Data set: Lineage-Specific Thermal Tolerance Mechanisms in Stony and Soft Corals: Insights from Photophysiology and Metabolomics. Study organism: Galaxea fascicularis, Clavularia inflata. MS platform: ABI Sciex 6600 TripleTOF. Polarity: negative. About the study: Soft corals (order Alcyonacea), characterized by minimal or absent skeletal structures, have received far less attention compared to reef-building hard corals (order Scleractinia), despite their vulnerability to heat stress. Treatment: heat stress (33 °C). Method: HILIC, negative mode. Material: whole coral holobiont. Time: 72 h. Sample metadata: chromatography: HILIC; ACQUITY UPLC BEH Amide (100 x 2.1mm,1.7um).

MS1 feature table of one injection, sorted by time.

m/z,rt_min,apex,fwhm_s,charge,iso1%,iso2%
232.026,1.31,3.9e3,13,-,-,-
199.059,1.31,3.7e3,32,-,-,-
141.018,1.31,3.7e3,17,-,-,-
453.134,1.31,3.4e3,5,-,-,-
471.250,1.31,3.3e3,7,-,-,-
746.499,1.31,2.7e3,7,-,-,-
214.071,1.32,1.3e4,17,-,-,-
639.159,1.32,5.3e3,11,-,-,-
368.113,1.32,5.1e3,8,-,-,-
352.081,1.32,4.2e3,7,-,-,-
215.080,1.32,2.7e3,5,-,-,-
136.007,1.33,4.4e4,26,-,-,-
246.067,1.33,2.2e4,4,-,-,-
138.055,1.33,6.1e3,23,-,-,-
115.039,1.33,4.4e3,27,-,-,-
116.928,1.34,3.5e4,66,-,-,-
580.322,1.34,1.1e4,12,1,32,-
747.513,1.34,1.1e4,11,-,-,-
98.025,1.34,5.5e3,37,-,-,-
221.080,1.34,4.5e3,15,-,-,-
353.135,1.34,4.1e3,6,-,-,-
165.014,1.34,3.6e3,11,-,-,-
572.170,1.34,3.4e3,6,-,-,-
810.569,1.35,2.3e4,9,1,59,-
114.935,1.35,1.1e4,71,-,-,-
914.574,1.35,8.6e3,9,-,-,-
281.060,1.35,7.0e3,32,-,-,-
228.037,1.35,6.3e3,5,-,-,-
139.045,1.35,4.5e3,11,-,-,-
220.071,1.35,4.1e3,7,-,-,-
798.556,1.35,4.0e3,7,-,-,-
115.076,1.35,3.8e3,3,-,-,-
223.071,1.36,3.4e4,25,-,-,-
258.060,1.36,1.3e4,41,-,-,-
956.539,1.36,3.9e3,10,-,-,-
392.208,1.37,2.0e4,21,-,-,-
331.190,1.37,1.1e4,10,-,-,-
393.216,1.37,7.3e3,20,-,-,-
183.055,1.37,5.8e3,13,-,-,-
346.095,1.37,5.7e3,19,-,-,-
151.040,1.37,5.0e3,9,-,-,-
236.074,1.37,4.4e3,11,-,-,-
1029.630,1.37,4.2e3,4,-,-,-
786.524,1.39,3.7e4,8,1,47,48
341.085,1.39,2.7e4,31,-,-,-
309.205,1.39,1.1e4,14,-,-,-
383.108,1.39,5.2e3,36,-,-,-
530.195,1.39,3.6e3,7,-,-,-
813.545,1.40,4.3e4,9,1,52,20
863.481,1.40,2.6e4,8,1,30,12
991.560,1.40,1.3e4,21,-,-,-
99.008,1.40,6.5e3,37,-,-,-
915.577,1.40,5.6e3,9,-,-,-
290.075,1.40,5.2e3,12,-,-,-
442.143,1.40,4.6e3,27,-,-,-
899.562,1.40,4.1e3,4,-,-,-
818.579,1.40,3.6e3,19,-,-,-
467.139,1.41,2.3e4,31,1,26,-
268.081,1.41,2.1e4,25,-,-,-
166.050,1.41,1.4e4,28,-,-,-
796.554,1.41,1.0e4,9,1,62,-
862.581,1.41,9.5e3,5,-,-,-
383.205,1.41,8.7e3,6,-,-,-
599.337,1.41,8.5e3,9,-,-,-
272.128,1.41,7.6e3,7,-,-,-
277.098,1.41,7.4e3,6,-,-,-
419.164,1.41,7.2e3,20,-,-,-
544.157,1.41,6.2e3,13,-,-,-
900.564,1.41,5.7e3,7,-,-,-
387.129,1.41,4.7e3,11,-,-,-
352.220,1.41,3.3e3,15,-,-,-
911.590,1.41,3.1e3,5,-,-,-
866.560,1.42,2.0e4,8,1,51,-
233.042,1.42,1.1e4,39,-,-,-
227.026,1.42,6.8e3,9,-,-,-
848.562,1.42,5.8e3,5,-,-,-
808.554,1.42,5.2e3,7,-,-,-
878.597,1.42,4.7e3,6,-,-,-
449.127,1.42,3.9e3,7,-,-,-
342.088,1.42,3.9e3,25,-,-,-
280.080,1.42,3.6e3,7,-,-,-
577.246,1.42,3.1e3,6,-,-,-
854.561,1.43,4.6e4,7,1,56,24
322.068,1.43,2.4e4,11,1,24,40
799.529,1.43,2.2e4,6,1,51,19
772.510,1.43,1.8e4,7,1,60,52
279.080,1.43,1.8e4,30,-,-,-
811.532,1.43,1.3e4,4,1,69,-
242.065,1.43,1.0e4,15,-,-,-
563.319,1.43,9.6e3,9,-,-,-
375.216,1.43,9.2e3,8,-,-,-
237.112,1.43,8.8e3,8,-,-,-
784.510,1.43,8.2e3,7,1,58,-
1077.588,1.43,6.8e3,19,-,-,-
626.319,1.43,5.2e3,5,-,-,-
282.064,1.43,4.0e3,11,-,-,-
381.261,1.43,3.9e3,20,-,-,-
179.043,1.43,2.8e3,3,-,-,-
367.113,1.44,2.3e4,53,1,24,-
349.087,1.44,1.9e4,16,1,20,-
